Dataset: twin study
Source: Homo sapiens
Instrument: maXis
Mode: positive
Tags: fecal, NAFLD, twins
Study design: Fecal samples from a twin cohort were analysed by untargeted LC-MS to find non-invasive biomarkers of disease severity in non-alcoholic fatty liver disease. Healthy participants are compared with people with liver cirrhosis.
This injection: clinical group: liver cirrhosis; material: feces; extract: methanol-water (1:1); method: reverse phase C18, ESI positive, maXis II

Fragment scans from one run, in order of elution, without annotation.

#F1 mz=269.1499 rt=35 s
```
82.0637 (rel. 6)
84.0822 (rel. 10)
109.0310 (rel. 6)
121.0810 (rel. 6)
123.0459 (rel. 12)
147.0717 (rel. 6)
148.0638 (rel. 8)
151.0482 (rel. 8)
152.0768 (rel. 9)
165.0522 (rel. 8)
182.0821 (rel. 7)
194.1181 (rel. 6)
207.0698 (rel. 8)
207.1174 (rel. 8)
214.1245 (rel. 6)
250.1453 (rel. 10)
251.1390 (rel. 6)
252.1216 (rel. 6)
253.1166 (rel. 11)
254.1232 (rel. 10)
263.1210 (rel. 6)
269.1481 (rel. 100)
```

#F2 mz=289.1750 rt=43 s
```
84.0800 (rel. 12)
85.0398 (rel. 10)
86.0950 (rel. 12)
101.0601 (rel. 12)
102.0518 (rel. 13)
110.0597 (rel. 9)
132.0621 (rel. 10)
139.0451 (rel. 8)
144.1060 (rel. 18)
147.0737 (rel. 8)
149.0799 (rel. 12)
151.0639 (rel. 9)
152.0532 (rel. 10)
159.0771 (rel. 13)
185.1667 (rel. 13)
189.1236 (rel. 17)
202.0853 (rel. 10)
203.0269 (rel. 10)
242.1280 (rel. 10)
270.1338 (rel. 8)
273.1263 (rel. 9)
289.1754 (rel. 100)
```

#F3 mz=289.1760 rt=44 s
```
83.0511 (rel. 12)
84.0448 (rel. 10)
84.0776 (rel. 11)
85.0811 (rel. 11)
100.0745 (rel. 13)
100.0896 (rel. 12)
102.0599 (rel. 10)
128.0755 (rel. 14)
132.0408 (rel. 12)
160.0745 (rel. 19)
162.0888 (rel. 10)
164.0965 (rel. 16)
166.0585 (rel. 13)
168.1346 (rel. 10)
178.0963 (rel. 15)
185.1620 (rel. 14)
189.1206 (rel. 14)
213.1539 (rel. 11)
221.0932 (rel. 10)
253.1583 (rel. 20)
254.1139 (rel. 10)
289.1797 (rel. 100)
```

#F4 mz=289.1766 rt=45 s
```
84.0795 (rel. 29)
91.0587 (rel. 14)
94.0640 (rel. 14)
98.0984 (rel. 21)
101.0592 (rel. 23)
135.0528 (rel. 14)
141.0635 (rel. 16)
144.0994 (rel. 18)
152.0657 (rel. 14)
155.0756 (rel. 23)
160.1070 (rel. 20)
179.0097 (rel. 15)
180.1319 (rel. 18)
185.1649 (rel. 35)
189.0825 (rel. 19)
197.1069 (rel. 14)
199.0818 (rel. 16)
245.1388 (rel. 14)
274.0786 (rel. 20)
275.1188 (rel. 15)
287.0880 (rel. 17)
289.1792 (rel. 100)
```

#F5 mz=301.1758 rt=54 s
```
86.0955 (rel. 17)
116.0651 (rel. 9)
137.0577 (rel. 10)
144.1023 (rel. 10)
183.1506 (rel. 7)
185.1248 (rel. 20)
185.1637 (rel. 31)
187.1082 (rel. 35)
195.0657 (rel. 7)
203.1397 (rel. 14)
211.1607 (rel. 7)
213.1608 (rel. 53)
236.0913 (rel. 7)
243.2090 (rel. 8)
265.2539 (rel. 7)
283.1623 (rel. 9)
298.0891 (rel. 7)
298.1386 (rel. 7)
299.0828 (rel. 8)
299.1212 (rel. 12)
299.1678 (rel. 27)
301.1729 (rel. 100)
```

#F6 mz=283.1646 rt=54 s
```
83.0603 (rel. 16)
83.0815 (rel. 10)
97.1017 (rel. 7)
119.0497 (rel. 7)
120.0597 (rel. 9)
122.0590 (rel. 9)
123.1176 (rel. 8)
127.0388 (rel. 7)
153.1083 (rel. 8)
164.0743 (rel. 10)
172.1123 (rel. 8)
175.0709 (rel. 7)
183.1147 (rel. 15)
189.0963 (rel. 7)
197.1101 (rel. 10)
206.1306 (rel. 7)
223.1074 (rel. 8)
228.1580 (rel. 7)
238.0752 (rel. 8)
247.1503 (rel. 7)
266.1562 (rel. 9)
283.1653 (rel. 100)
```

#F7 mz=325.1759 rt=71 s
```
83.0512 (rel. 8)
87.0311 (rel. 6)
101.0574 (rel. 12)
107.0585 (rel. 8)
114.1050 (rel. 8)
120.0762 (rel. 10)
125.0698 (rel. 32)
130.0634 (rel. 6)
136.0748 (rel. 15)
165.1034 (rel. 8)
178.0883 (rel. 6)
208.1038 (rel. 9)
225.1234 (rel. 43)
226.1311 (rel. 8)
265.2491 (rel. 11)
271.1011 (rel. 7)
297.1600 (rel. 7)
307.1225 (rel. 7)
308.1116 (rel. 9)
323.1266 (rel. 7)
323.1487 (rel. 9)
325.1757 (rel. 100)
```

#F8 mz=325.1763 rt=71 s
```
101.0617 (rel. 12)
124.0797 (rel. 5)
125.0719 (rel. 27)
146.0935 (rel. 6)
149.0631 (rel. 5)
156.0704 (rel. 5)
166.0869 (rel. 5)
175.1254 (rel. 6)
187.1423 (rel. 5)
194.0814 (rel. 4)
195.0792 (rel. 5)
195.1122 (rel. 4)
206.0812 (rel. 4)
225.1220 (rel. 51)
226.1278 (rel. 16)
254.1427 (rel. 4)
258.1519 (rel. 7)
263.1042 (rel. 7)
271.1835 (rel. 4)
277.0699 (rel. 4)
315.6731 (rel. 5)
325.1738 (rel. 100)
```

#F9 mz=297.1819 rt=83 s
```
91.0534 (rel. 12)
97.0764 (rel. 28)
97.1059 (rel. 10)
116.0693 (rel. 11)
121.0884 (rel. 11)
133.0844 (rel. 12)
136.0752 (rel. 22)
137.0668 (rel. 11)
141.1064 (rel. 14)
146.0919 (rel. 15)
163.1214 (rel. 21)
166.0859 (rel. 14)
166.1340 (rel. 11)
174.0619 (rel. 14)
180.0471 (rel. 20)
182.0749 (rel. 10)
188.0753 (rel. 11)
219.1572 (rel. 12)
247.2380 (rel. 11)
279.1135 (rel. 14)
295.1621 (rel. 17)
297.1827 (rel. 100)
```

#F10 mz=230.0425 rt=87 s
```
84.0807 (rel. 20)
85.0989 (rel. 12)
94.9457 (rel. 7)
100.0767 (rel. 13)
115.0586 (rel. 13)
116.0728 (rel. 14)
133.0816 (rel. 8)
150.0545 (rel. 12)
165.1073 (rel. 7)
188.0735 (rel. 7)
200.0804 (rel. 8)
211.0944 (rel. 8)
230.0445 (rel. 100)
```

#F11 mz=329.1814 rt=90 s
```
95.0630 (rel. 9)
111.0511 (rel. 10)
116.0476 (rel. 9)
152.1001 (rel. 10)
158.0798 (rel. 9)
162.0575 (rel. 48)
163.0562 (rel. 12)
167.1800 (rel. 8)
168.0484 (rel. 9)
174.1307 (rel. 10)
181.0559 (rel. 8)
195.0582 (rel. 10)
201.1260 (rel. 9)
208.0643 (rel. 9)
222.0767 (rel. 9)
236.0463 (rel. 11)
238.0450 (rel. 19)
239.0387 (rel. 10)
282.0281 (rel. 21)
300.0398 (rel. 10)
327.1485 (rel. 12)
329.1808 (rel. 100)
```

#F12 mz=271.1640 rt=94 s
```
80.0564 (rel. 7)
81.0405 (rel. 7)
85.0664 (rel. 8)
95.0836 (rel. 8)
101.0618 (rel. 8)
114.0883 (rel. 12)
125.0510 (rel. 15)
153.1076 (rel. 11)
156.0783 (rel. 11)
166.1228 (rel. 10)
169.0707 (rel. 8)
181.0655 (rel. 8)
184.0751 (rel. 15)
199.0304 (rel. 12)
200.1395 (rel. 10)
215.0871 (rel. 10)
224.1212 (rel. 11)
231.0387 (rel. 7)
242.1916 (rel. 8)
254.1343 (rel. 8)
269.1858 (rel. 7)
271.1633 (rel. 100)
```
